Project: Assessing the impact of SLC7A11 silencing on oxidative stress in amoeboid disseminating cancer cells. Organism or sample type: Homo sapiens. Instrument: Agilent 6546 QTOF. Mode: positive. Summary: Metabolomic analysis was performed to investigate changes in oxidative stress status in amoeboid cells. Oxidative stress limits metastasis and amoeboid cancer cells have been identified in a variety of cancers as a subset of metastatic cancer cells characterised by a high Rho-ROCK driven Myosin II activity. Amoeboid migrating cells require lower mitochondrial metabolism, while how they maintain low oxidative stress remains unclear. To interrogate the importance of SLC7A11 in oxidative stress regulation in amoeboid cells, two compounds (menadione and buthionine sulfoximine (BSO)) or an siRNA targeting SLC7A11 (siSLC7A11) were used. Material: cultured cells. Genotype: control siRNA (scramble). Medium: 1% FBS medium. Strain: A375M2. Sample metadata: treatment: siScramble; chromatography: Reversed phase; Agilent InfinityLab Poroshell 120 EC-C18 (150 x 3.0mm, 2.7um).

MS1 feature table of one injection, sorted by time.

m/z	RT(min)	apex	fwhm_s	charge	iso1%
1234.632	8.69	7.4e3	5	2	119
1023.902	8.69	7.4e3	5	-	-
995.699	8.69	7.2e3	5	-	-
1031.090	8.69	7.2e3	6	-	-
711.786	8.69	6.9e3	4	-	-
859.076	8.69	6.9e3	5	3	170
1028.095	8.69	6.9e3	4	-	-
827.423	8.69	6.4e3	5	-	-
853.584	8.69	6.1e3	6	-	-
711.357	8.69	6.0e3	4	-	-
1240.631	8.69	6.0e3	5	-	-
1027.494	8.69	5.9e3	4	-	-
1030.689	8.69	5.7e3	6	-	-
1027.895	8.69	5.6e3	5	-	-
1031.285	8.69	5.5e3	5	1	57
856.913	8.69	5.3e3	5	-	-
1058.894	8.69	5.2e3	4	-	-
859.735	8.69	5.0e3	4	-	-
856.578	8.71	7.4e3	4	2	67
995.902	8.71	6.7e3	6	-	-
607.882	8.74	6.9e3	11	-	-
252.864	8.76	1.2e4	16	-	-
394.976	8.76	1.1e4	10	-	-
455.942	8.76	8.7e3	13	-	-
571.912	8.76	8.0e3	10	-	-
264.898	8.76	6.8e3	18	-	-
783.840	8.76	5.1e3	11	-	-
152.055	8.78	2.0e4	10	1	17
164.089	8.78	1.4e4	13	-	-
461.959	8.78	1.3e4	9	-	-
613.898	8.78	8.0e3	11	-	-
597.038	8.78	7.6e3	9	-	-
111.011	8.78	5.3e3	10	-	-
547.954	8.79	2.2e4	9	1	12
742.974	8.79	1.9e4	8	1	22
591.915	8.79	1.7e4	10	1	11
276.020	8.79	1.7e4	9	2	34
150.039	8.79	1.4e4	10	-	-
127.065	8.79	1.1e4	12	-	-
100.028	8.79	1.1e4	10	-	-
409.942	8.79	8.8e3	10	-	-
246.025	8.79	8.6e3	11	-	-
310.019	8.79	8.2e3	9	-	-
375.983	8.79	7.9e3	9	-	-
764.954	8.79	5.8e3	8	-	-
135.970	8.81	2.6e4	10	1	8
242.916	8.81	2.5e4	13	-	-
358.003	8.81	2.3e4	10	1	11
569.933	8.81	2.0e4	11	-	-
337.136	8.81	1.3e4	9	1	20
551.046	8.81	1.0e4	8	-	-
726.995	8.81	6.5e3	9	1	40
1013.115	8.81	6.4e3	8	-	-
114.033	8.81	5.9e3	11	-	-
453.990	8.81	5.8e3	11	-	-
805.828	8.81	5.1e3	9	-	-
249.060	8.83	2.4e4	8	1	17
377.995	8.83	2.3e4	10	1	26
140.070	8.83	2.1e4	10	-	-
196.036	8.83	2.0e4	11	-	-
164.001	8.83	1.7e4	9	-	-
122.045	8.83	1.6e4	10	-	-
529.063	8.83	1.4e4	8	-	-
383.129	8.83	1.3e4	9	-	-
166.017	8.83	1.2e4	11	-	-
613.015	8.83	1.1e4	9	-	-
585.900	8.83	1.1e4	12	1	18
515.074	8.83	1.1e4	8	1	26
198.060	8.83	9.9e3	9	-	-
338.002	8.83	9.9e3	11	-	-
258.005	8.83	9.8e3	8	-	-
598.057	8.83	8.8e3	8	-	-
152.037	8.83	8.8e3	8	-	-
399.989	8.83	8.4e3	8	-	-
212.076	8.83	8.2e3	8	-	-
387.962	8.83	8.2e3	10	-	-
562.091	8.83	7.5e3	7	-	-
374.914	8.83	7.5e3	48	-	-
353.101	8.83	7.3e3	7	-	-
724.088	8.83	5.9e3	8	-	-
122.027	8.83	5.8e3	9	-	-
110.975	8.83	5.6e3	11	-	-
400.114	8.84	2.5e4	8	1	29
396.896	8.84	1.5e4	11	-	-
384.137	8.84	1.2e4	7	1	40
124.060	8.84	1.0e4	9	-	-
120.012	8.84	9.8e3	10	-	-
771.098	8.84	8.1e3	7	-	-
541.212	8.84	8.0e3	6	1	39
614.024	8.84	7.8e3	7	-	-
138.022	8.84	7.3e3	11	-	-
169.065	8.84	7.2e3	8	-	-
459.963	8.84	6.6e3	9	-	-
557.190	8.84	5.8e3	5	-	-
761.862	8.84	5.6e3	10	-	-
136.006	8.84	5.5e3	9	-	-
576.079	8.86	9.7e3	7	-	-
141.057	8.86	8.3e3	8	-	-
116.061	8.86	5.9e3	7	-	-
462.969	8.86	5.2e3	9	-	-
117.069	8.88	1.8e4	8	-	-
160.075	8.88	1.5e4	8	-	-
189.082	8.88	1.2e4	9	-	-
116.049	8.88	1.0e4	9	-	-
398.873	8.88	8.4e3	72	-	-
227.079	8.88	8.3e3	7	-	-
409.185	8.88	5.5e3	5	-	-
456.953	8.88	5.4e3	9	-	-
243.052	8.88	5.1e3	6	-	-
419.006	8.89	1.1e4	6	-	-
103.054	8.89	6.0e3	9	-	-
131.072	8.89	5.7e3	7	-	-
440.987	8.89	5.2e3	9	-	-
406.171	8.91	7.1e3	7	-	-
198.940	8.93	2.3e4	21	-	-
218.910	8.93	5.9e3	21	-	-
117.931	8.94	1.4e4	19	-	-
319.135	8.94	1.3e4	5	-	-
357.071	8.96	1.5e4	13	1	15
213.122	8.96	7.9e3	6	-	-
230.889	8.96	6.9e3	20	-	-
216.122	8.96	5.6e3	7	-	-
233.890	8.96	5.6e3	12	-	-
196.916	8.98	1.3e4	10	-	-
626.770	8.99	8.1e3	20	-	-
183.112	8.99	6.8e3	4	-	-
320.851	8.99	5.1e3	19	-	-
218.939	9.01	1.9e4	21	-	-
287.096	9.01	9.7e3	5	-	-
414.839	9.01	7.9e3	21	-	-
169.133	9.01	7.7e3	6	-	-
143.081	9.01	7.7e3	7	-	-
215.138	9.01	6.5e3	5	-	-
155.117	9.01	5.9e3	6	-	-
374.903	9.03	1.4e4	22	1	21
265.114	9.03	1.3e4	5	-	-
457.043	9.03	8.3e3	6	-	-
100.039	9.03	5.9e3	8	-	-
281.080	9.03	5.6e3	6	-	-
180.929	9.04	2.0e4	21	-	-
128.070	9.04	1.5e4	8	-	-
231.119	9.04	1.4e4	7	-	-
158.096	9.04	9.5e3	6	-	-
604.790	9.04	8.2e3	21	-	-
100.075	9.04	5.9e3	8	-	-
214.927	9.06	2.1e4	24	-	-
239.966	9.06	1.0e4	20	-	-
326.868	9.06	5.4e3	19	-	-
200.928	9.08	1.0e4	20	-	-
174.877	9.08	5.2e3	48	-	-
246.934	9.09	1.6e4	23	-	-
126.936	9.09	1.0e4	20	-	-
136.930	9.09	9.0e3	20	-	-
109.943	9.09	8.9e3	19	-	-
278.905	9.09	8.2e3	20	-	-
441.786	9.11	1.5e4	6	2	46
140.950	9.11	1.2e4	21	-	-
327.200	9.11	7.9e3	7	-	-
648.752	9.11	6.5e3	33	-	-
882.562	9.11	5.7e3	7	1	49
365.155	9.11	5.4e3	6	-	-
127.072	9.11	5.3e3	15	-	-
298.869	9.13	1.9e4	21	-	-
282.892	9.13	9.3e3	18	-	-
223.141	9.13	9.2e3	8	-	-
304.886	9.13	7.3e3	45	-	-
600.387	9.13	6.8e3	6	-	-
530.341	9.13	6.8e3	5	1	45
102.943	9.13	6.3e3	21	-	-
228.923	9.13	5.2e3	21	-	-
227.174	9.14	1.4e4	7	1	16
212.088	9.14	1.2e4	7	-	-
372.870	9.14	8.0e3	48	-	-
249.167	9.14	7.6e3	8	-	-
394.851	9.14	6.2e3	74	-	-
599.387	9.16	1.4e4	7	1	34
302.891	9.16	1.1e4	22	-	-
118.946	9.16	8.4e3	19	-	-
100.111	9.18	8.6e3	8	-	-
136.061	9.18	6.5e3	21	-	-
124.075	9.21	5.4e3	7	-	-
212.039	9.23	7.4e3	5	-	-
102.091	9.23	7.0e3	10	-	-
363.161	9.24	1.4e4	8	1	17
124.060	9.26	1.0e4	17	-	-
725.996	9.26	6.3e3	4	-	-
339.085	9.26	5.3e3	18	-	-
401.938	9.28	2.5e4	16	-	-
139.025	9.28	1.7e4	16	-	-
112.978	9.28	9.6e3	15	-	-
287.084	9.28	9.5e3	15	-	-
193.094	9.28	8.2e3	7	-	-
142.015	9.28	7.3e3	15	-	-
359.979	9.28	7.1e3	15	-	-
671.112	9.28	6.5e3	14	-	-
488.132	9.28	5.7e3	5	-	-
462.842	9.28	5.6e3	24	-	-
452.149	9.29	2.1e4	12	-	-
329.109	9.29	1.6e4	6	1	23
440.860	9.29	1.2e4	17	-	-
661.152	9.29	1.1e4	14	1	44
282.083	9.29	8.5e3	12	-	-
497.115	9.29	7.7e3	14	-	-
107.048	9.29	7.6e3	4	-	-
539.981	9.29	7.5e3	14	-	-
344.043	9.29	7.2e3	12	-	-
719.983	9.29	6.9e3	14	1	36
485.055	9.29	6.0e3	13	-	-
361.947	9.29	5.2e3	16	-	-
135.067	9.31	2.5e4	7	-	-
127.065	9.31	2.4e4	17	1	13
407.955	9.31	1.8e4	15	-	-
123.045	9.31	1.0e4	15	-	-
351.091	9.31	9.2e3	6	-	-
681.170	9.31	8.9e3	6	-	-
165.054	9.31	7.8e3	6	-	-
502.036	9.31	7.7e3	14	-	-
183.015	9.31	7.4e3	16	-	-
189.041	9.31	6.8e3	14	-	-
550.998	9.31	6.7e3	14	-	-
303.061	9.31	6.0e3	15	-	-
373.947	9.31	5.9e3	16	-	-
742.930	9.31	5.5e3	14	-	-
363.991	9.33	2.4e4	15	-	-
145.068	9.33	2.2e4	14	1	14
512.090	9.33	2.0e4	15	-	-
668.048	9.33	1.1e4	12	-	-
632.788	9.33	1.1e4	21	-	-
380.959	9.33	1.1e4	14	-	-
342.999	9.33	1.1e4	13	-	-
120.080	9.33	9.1e3	8	-	-
124.042	9.33	6.5e3	17	-	-
780.884	9.33	6.3e3	16	-	-
198.962	9.33	5.7e3	59	-	-
846.210	9.33	5.5e3	5	-	-
182.020	9.34	2.1e4	16	-	-
396.896	9.34	1.8e4	17	-	-
100.028	9.34	1.8e4	16	-	-
418.878	9.34	1.4e4	18	-	-
736.921	9.34	1.4e4	14	1	27
533.938	9.34	1.3e4	16	-	-
126.043	9.34	1.0e4	13	-	-
677.129	9.34	9.7e3	15	1	32
621.865	9.34	9.7e3	16	-	-
453.151	9.34	8.5e3	12	-	-
704.014	9.34	8.4e3	14	1	38
474.119	9.34	7.9e3	12	-	-
361.968	9.34	7.0e3	15	-	-
720.949	9.34	5.4e3	14	1	46
753.868	9.34	5.1e3	12	-	-
417.909	9.34	5.1e3	13	-	-
454.149	9.34	5.1e3	12	-	-
329.062	9.36	2.6e4	12	1	17
490.097	9.36	2.4e4	12	1	37
682.037	9.36	2.3e4	14	1	24
331.085	9.36	2.1e4	13	1	21
265.102	9.36	2.1e4	14	1	30
599.883	9.36	1.6e4	15	-	-
409.182	9.36	1.0e4	7	-	-
112.006	9.36	8.6e3	17	-	-
299.996	9.36	7.8e3	15	-	-
593.865	9.36	7.8e3	16	-	-
560.960	9.36	7.7e3	16	-	-
654.770	9.36	6.9e3	14	-	-
722.935	9.36	6.8e3	10	-	-
764.914	9.36	6.6e3	15	-	-
769.827	9.36	6.5e3	16	-	-
698.964	9.36	6.5e3	13	-	-
150.075	9.36	6.4e3	14	-	-
934.865	9.36	6.3e3	12	-	-
791.810	9.36	6.0e3	15	-	-
594.840	9.36	6.0e3	22	-	-
328.066	9.36	5.7e3	11	-	-
616.821	9.36	5.3e3	20	-	-
819.805	9.36	5.1e3	12	-	-
577.901	9.38	2.4e4	14	1	17
555.918	9.38	2.4e4	14	-	-
434.844	9.38	2.1e4	19	-	-
496.113	9.38	1.9e4	14	-	-
369.041	9.38	1.2e4	11	-	-
610.805	9.38	1.1e4	63	-	-
167.059	9.38	9.5e3	15	-	-
524.994	9.38	9.4e3	12	-	-
775.843	9.38	9.2e3	11	-	-
192.033	9.38	8.4e3	12	-	-
420.855	9.38	8.1e3	22	-	-
253.541	9.38	7.8e3	12	-	-
534.081	9.38	7.3e3	9	-	-
764.923	9.38	6.5e3	14	-	-
609.832	9.38	6.5e3	14	-	-
753.859	9.38	6.1e3	17	-	-
1013.222	9.38	6.0e3	7	-	-
956.845	9.38	5.8e3	11	-	-
648.757	9.38	5.6e3	16	-	-
557.897	9.38	5.6e3	15	-	-
699.121	9.38	5.6e3	8	-	-
752.888	9.38	5.5e3	15	-	-
797.825	9.38	5.3e3	14	-	-
700.954	9.38	5.3e3	15	-	-
676.749	9.38	5.2e3	12	-	-
387.951	9.38	5.2e3	13	-	-
544.995	9.39	2.3e4	14	1	22
714.942	9.39	1.7e4	14	1	25
566.977	9.39	1.6e4	16	1	28
571.884	9.39	1.2e4	16	-	-
531.008	9.39	1.1e4	12	-	-
341.042	9.39	7.7e3	12	-	-
364.981	9.39	7.4e3	14	-	-
487.044	9.39	7.4e3	12	-	-
758.905	9.39	7.4e3	16	-	-
348.054	9.39	7.3e3	15	-	-
738.032	9.39	6.4e3	13	-	-
101.012	9.39	5.9e3	16	-	-
655.135	9.39	5.3e3	14	1	62
155.153	9.39	5.2e3	10	-	-
202.924	9.41	2.2e4	31	-	-
572.994	9.41	9.8e3	14	-	-
732.016	9.41	8.3e3	15	1	28
513.093	9.41	7.3e3	14	-	-
333.071	9.41	7.1e3	14	-	-
786.903	9.41	7.0e3	15	-	-
599.388	9.41	6.4e3	8	1	51
726.000	9.41	5.5e3	14	-	-
339.964	9.41	5.5e3	16	-	-
342.011	9.41	5.3e3	8	-	-
588.960	9.41	5.1e3	15	-	-
128.001	9.43	1.8e4	17	-	-
168.051	9.44	1.5e4	18	-	-
143.996	9.44	1.1e4	17	-	-
316.211	9.44	8.2e3	7	-	-
275.145	9.44	6.9e3	5	-	-
114.091	9.48	2.2e4	7	-	-
377.144	9.48	5.8e3	5	-	-
200.928	9.49	8.1e3	87	-	-
181.066	9.49	6.2e3	28	-	-
136.061	9.49	5.5e3	17	-	-
407.187	9.51	1.4e4	8	-	-
588.823	9.51	1.0e4	196	-	-
187.096	9.51	7.8e3	7	-	-
134.099	9.51	7.3e3	84	-	-
615.205	9.51	5.1e3	10	-	-
134.059	9.53	5.5e3	7	-	-
414.837	9.53	5.1e3	9	-	-
372.120	9.54	1.7e4	6	1	24
165.054	9.54	1.4e4	5	-	-
329.121	9.54	1.4e4	6	-	-
251.102	9.54	8.4e3	7	-	-
351.091	9.54	7.0e3	5	-	-
315.013	9.54	6.2e3	10	-	-
525.195	9.54	6.0e3	6	-	-
521.036	9.54	5.5e3	6	-	-
107.048	9.56	1.5e4	6	-	-
718.518	9.56	5.7e3	5	-	-
696.534	9.58	2.5e4	5	1	44
113.023	9.58	1.7e4	27	-	-
359.762	9.58	1.3e4	6	2	39
370.159	9.58	1.1e4	6	-	-
201.101	9.58	5.3e3	55	-	-
432.278	9.59	2.2e4	5	1	24
195.112	9.59	1.1e4	9	-	-
415.252	9.59	7.4e3	5	-	-
562.186	9.59	5.8e3	13	-	-
756.119	9.61	1.3e4	11	1	32
249.156	9.61	1.3e4	34	-	-
453.207	9.61	9.4e3	5	-	-
756.132	9.61	8.1e3	7	1	50
954.070	9.61	6.8e3	13	1	60
287.096	9.61	6.8e3	5	-	-
992.016	9.61	6.6e3	13	-	-
320.121	9.61	6.2e3	5	-	-
779.111	9.61	5.4e3	14	-	-
158.026	9.63	2.0e4	11	-	-
133.031	9.63	8.9e3	5	-	-
212.037	9.63	8.4e3	13	-	-
810.040	9.63	7.9e3	14	1	34
278.905	9.63	6.8e3	86	-	-
567.361	9.63	6.7e3	5	-	-
204.039	9.63	6.0e3	15	-	-
1115.354	9.63	5.4e3	8	-	-
948.057	9.64	1.3e4	11	1	35
970.035	9.64	9.7e3	14	1	29
816.056	9.64	7.5e3	14	1	38
624.129	9.64	7.0e3	14	-	-
297.086	9.64	6.9e3	5	-	-
128.070	9.64	6.5e3	13	-	-
421.166	9.64	6.4e3	7	-	-
227.101	9.64	5.5e3	7	-	-
602.147	9.66	2.4e4	13	1	33
340.258	9.66	1.9e4	6	1	24
794.073	9.66	1.8e4	13	1	29
455.157	9.66	1.4e4	12	1	28
778.109	9.66	1.4e4	14	-	-
209.091	9.66	1.2e4	12	-	-
255.096	9.66	1.1e4	12	1	21
290.580	9.66	7.0e3	12	-	-
618.113	9.66	6.9e3	15	1	37
932.084	9.66	6.7e3	12	1	37
363.198	9.66	6.4e3	6	-	-
1137.338	9.66	5.5e3	9	1	69
113.005	9.66	5.4e3	9	-	-
